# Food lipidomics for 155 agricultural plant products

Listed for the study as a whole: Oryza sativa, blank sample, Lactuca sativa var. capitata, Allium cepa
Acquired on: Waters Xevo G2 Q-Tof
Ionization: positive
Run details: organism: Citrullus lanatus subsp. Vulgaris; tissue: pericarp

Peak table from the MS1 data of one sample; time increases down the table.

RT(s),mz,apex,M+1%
745,893.565,3.6e2,-
745,409.372,3.6e2,-
745,188.956,1.4e3,-
745,207.156,4.9e2,-
745,142.125,4.4e2,-
745,690.497,3.7e2,-
745,279.165,3.5e2,-
746,172.173,4.3e2,-
746,129.106,5.3e2,-
746,241.201,3.7e2,-
746,158.157,4.2e2,-
747,151.126,4.6e2,-
747,171.154,3.8e2,-
747,137.107,3.3e2,-
747,155.119,7.6e2,-
747,151.123,6.3e2,-
748,171.134,7.7e2,-
748,111.096,3.6e2,-
748,183.103,5.8e2,-
748,183.147,7.8e2,-
749,688.499,5.2e2,-
749,170.129,1.3e3,-
749,301.216,4.8e2,-
750,170.157,3.5e2,-
750,183.152,6.8e2,-
750,167.035,5.4e2,-
750,151.120,3.8e2,-
751,450.358,5.2e2,29
751,209.084,4.4e2,-
751,207.160,4.3e2,-
751,149.028,7.0e2,15
751,125.109,5.2e2,-
751,142.122,3.6e2,-
751,171.150,7.3e2,-
751,436.345,3.5e2,-
751,158.155,4.1e2,-
751,153.130,3.3e2,-
752,392.287,5.8e2,-
752,215.029,3.4e2,-
752,183.149,1.1e3,-
752,114.090,4.2e2,-
753,920.910,3.8e2,-
753,427.384,5.9e2,-
753,167.039,3.6e2,-
753,188.959,1.1e3,-
753,114.093,4.6e2,-
753,450.353,4.0e2,-
754,155.119,7.7e2,-
754,279.159,4.0e2,-
754,199.178,3.3e2,-
754,137.110,4.4e2,-
754,151.125,5.4e2,-
754,171.139,4.6e2,-
754,156.142,4.1e2,-
755,171.146,4.6e2,-
755,195.124,3.7e2,-
755,436.342,3.3e2,-
755,213.187,4.0e2,-
755,156.138,3.5e2,-
756,139.125,9.1e2,-
756,158.151,3.3e2,-
756,188.951,6.5e2,-
756,427.378,3.8e2,-
757,151.128,5.8e2,-
757,129.105,4.8e2,-
757,301.215,4.4e2,-
757,111.093,3.9e2,-
757,199.168,3.2e2,-
757,207.162,4.4e2,-
757,190.961,9.3e2,-
757,690.505,3.2e2,-
758,114.095,3.8e2,-
758,688.479,5.9e2,-
758,293.184,5.3e2,-
758,167.034,4.6e2,-
759,149.024,8.2e2,-
759,137.104,3.3e2,-
759,149.933,1.1e3,-
759,155.117,6.2e2,-
759,142.122,5.4e2,-
759,114.091,6.5e2,-
759,151.124,4.6e2,-
760,170.135,8.1e2,-
760,129.102,4.4e2,-
760,146.118,4.0e2,-
760,251.182,3.8e2,-
760,149.934,1.0e3,-
760,142.126,4.4e2,-
760,158.158,4.2e2,-
760,301.223,3.9e2,-
760,183.152,6.2e2,-
760,450.342,4.3e2,-
760,427.384,3.7e2,-
761,128.108,1.2e3,-
762,188.960,1.2e3,-
763,301.215,4.8e2,-
763,168.111,3.8e2,-
763,155.112,4.1e2,-
763,142.123,3.6e2,-
763,149.025,4.9e2,-
763,131.107,4.5e2,-
763,391.287,1.1e3,-
763,139.119,6.3e2,-
763,427.377,4.2e2,-
763,199.169,4.0e2,-
763,151.122,3.9e2,-
763,241.205,3.4e2,-
764,692.513,3.3e2,-
764,190.959,9.9e2,-
764,125.108,6.9e2,-
764,234.047,3.6e2,-
765,198.149,5.6e2,-
765,183.148,5.4e2,22
765,139.117,4.7e2,-
765,147.932,1.2e3,-
766,171.148,1.0e3,-
766,158.153,5.0e2,-
766,391.282,6.7e2,-
767,183.149,5.6e2,-
767,234.056,4.6e2,-
767,199.169,5.2e2,-
768,690.501,4.4e2,-
768,129.104,5.0e2,-
768,188.958,1.1e3,-
768,183.142,6.8e2,-
769,690.527,3.4e2,-
769,183.103,4.2e2,-
769,190.958,1.2e3,-
769,142.122,4.5e2,-
769,151.126,4.0e2,-
769,125.105,3.7e2,-
769,215.029,4.7e2,-
770,114.088,6.2e2,-
770,170.130,9.7e2,-
770,146.122,4.1e2,-
770,129.101,4.0e2,-
770,183.152,4.1e2,-
771,207.160,4.6e2,-
771,196.998,3.2e2,-
771,171.130,3.6e2,-
772,688.487,3.4e2,-
773,129.104,3.2e2,-
773,128.107,8.5e2,-
773,199.174,3.7e2,-
774,200.059,3.6e2,-
774,188.201,5.6e2,-
774,156.134,3.5e2,-
774,391.284,3.5e2,-
775,158.154,3.8e2,-
776,142.121,3.2e2,-
776,169.132,8.5e2,-
776,690.514,4.0e2,-
776,129.100,3.9e2,-
776,155.118,3.8e2,-
777,186.048,3.4e2,-
777,186.038,6.4e2,-
777,205.074,3.5e2,-
778,170.126,5.9e2,-
779,169.138,5.5e2,-
779,128.107,5.2e2,-
779,151.122,3.6e2,-
780,169.133,5.8e2,-
780,128.111,3.9e2,-
780,391.288,3.6e2,-
780,258.120,3.2e2,-
781,171.151,7.9e2,-
781,129.102,3.2e2,-
782,199.004,3.4e2,-
782,144.985,4.2e2,-
783,197.002,3.4e2,-
783,155.117,4.7e2,-
783,207.161,3.4e2,-
783,200.059,4.4e2,-
784,183.147,3.7e2,-
784,207.157,4.4e2,-
785,171.148,7.9e2,12
785,129.100,5.2e2,-
785,128.104,3.7e2,-
786,170.128,8.7e2,-
786,113.074,4.0e2,-
786,190.957,1.1e3,-
786,122.070,3.2e2,-
787,188.958,1.1e3,-
787,186.043,4.6e2,-
789,155.113,3.3e2,-
790,207.161,4.6e2,-
791,169.121,5.3e2,-
791,114.090,4.2e2,-
792,128.109,3.2e2,-
793,155.974,4.2e2,-
794,197.000,5.1e2,-
794,143.080,4.9e2,-
794,198.092,3.2e2,-
795,146.980,1.0e3,-
797,146.982,8.0e2,-
797,170.129,7.9e2,-
797,217.100,3.9e2,-
798,103.956,3.8e2,-
798,129.101,3.2e2,-
799,182.980,3.6e2,-
799,172.154,3.4e2,-
800,190.957,1.1e3,-
800,183.150,4.4e2,-
800,207.162,3.8e2,-
800,188.962,8.7e2,-
800,196.999,6.4e2,-
800,128.107,3.6e2,-
801,391.282,6.3e2,-
801,182.992,3.9e2,-
801,169.133,4.3e2,-
801,185.152,4.1e2,-
801,251.190,5.6e2,-
801,171.150,8.2e2,-
802,190.962,7.3e2,-
802,251.180,3.3e2,-
803,103.959,4.1e2,-
803,197.004,3.2e2,-
803,170.134,4.5e2,-
804,169.128,5.1e2,-
804,182.981,3.6e2,-
804,146.979,9.5e2,-
805,171.150,7.3e2,-
805,190.954,6.9e2,-
807,197.005,5.1e2,-
808,170.127,1.3e3,-
809,169.131,3.9e2,-
809,170.132,1.1e3,-
809,190.958,8.5e2,-
810,185.113,3.3e2,-
810,171.148,9.1e2,-
811,146.981,9.8e2,-
811,103.955,3.5e2,-
812,138.075,3.4e2,-
812,182.990,4.3e2,-
813,169.129,5.4e2,-
814,169.136,4.0e2,-
814,155.973,3.2e2,14
815,197.000,4.6e2,-
816,171.150,6.7e2,-
816,207.158,3.4e2,-
817,171.147,1.2e3,-
817,190.958,9.0e2,-
817,170.129,6.2e2,-
818,188.954,8.6e2,-
818,146.981,7.0e2,-
818,182.985,5.3e2,-
821,197.002,5.0e2,-
821,183.143,8.8e2,-
822,169.129,5.0e2,-
822,129.107,3.8e2,-
822,158.158,3.3e2,-
823,318.134,4.9e2,-
824,170.129,1.0e3,-
824,183.142,3.2e2,-
824,190.960,7.9e2,-
824,207.156,4.2e2,-
825,391.281,3.5e2,-
825,146.978,6.4e2,-
826,188.958,1.0e3,-
826,138.076,3.7e2,-
827,169.135,3.3e2,-
827,128.107,4.9e2,-
829,181.116,3.5e2,-
829,258.117,3.7e2,-
830,170.128,9.0e2,-
830,146.978,8.1e2,-
830,169.132,5.8e2,-
830,185.155,4.0e2,-
830,171.149,8.6e2,-
831,169.128,3.2e2,-
831,188.962,6.3e2,-
832,318.132,3.4e2,-
832,190.959,8.2e2,-
833,197.000,4.3e2,-
833,199.167,3.3e2,-
834,182.983,4.1e2,-
834,146.982,7.1e2,-
835,149.925,4.5e2,-
835,197.007,4.8e2,-
838,197.004,4.9e2,-
838,170.138,4.5e2,-
839,146.978,4.5e2,-
839,169.136,4.2e2,-
839,170.128,7.7e2,-
839,146.982,6.1e2,-
841,141.092,3.6e2,-
841,197.000,4.4e2,-
842,185.119,3.7e2,-
842,171.137,3.4e2,-
842,183.151,5.5e2,-
843,182.982,4.7e2,-
844,129.104,3.1e2,-
845,197.002,3.9e2,-
845,170.129,8.4e2,-
845,215.029,3.7e2,-
845,199.170,3.3e2,-
847,128.108,4.2e2,-
848,190.960,7.4e2,-
848,171.135,3.6e2,-
849,147.936,8.2e2,-
849,199.171,3.3e2,-
851,153.080,3.3e2,-
852,190.962,6.1e2,-
852,258.116,3.5e2,-
852,142.123,3.2e2,-
852,149.933,1.0e3,-
852,128.105,3.8e2,-
853,170.126,6.1e2,-
853,171.149,1.0e3,-
854,188.959,1.2e3,-
854,190.951,4.5e2,-
854,128.104,3.8e2,-
855,198.090,3.7e2,-
855,170.129,8.1e2,-
855,197.001,5.0e2,-
855,146.981,3.6e2,-
856,169.133,4.5e2,-
858,190.959,8.5e2,-
858,170.125,4.8e2,-
859,199.171,3.2e2,-
859,170.134,5.0e2,-
859,103.961,3.7e2,-
859,128.106,3.4e2,-
860,114.092,3.6e2,-
860,197.002,5.9e2,-
860,153.124,3.6e2,-
861,171.146,7.6e2,-
861,169.130,3.4e2,-
862,170.129,7.2e2,-
862,199.170,3.6e2,-
863,171.142,6.8e2,-
863,146.978,3.4e2,-
864,182.986,4.5e2,-
866,182.990,3.4e2,-
867,182.982,6.5e2,-
867,196.996,4.9e2,-
867,199.170,4.6e2,-
868,197.001,6.9e2,-
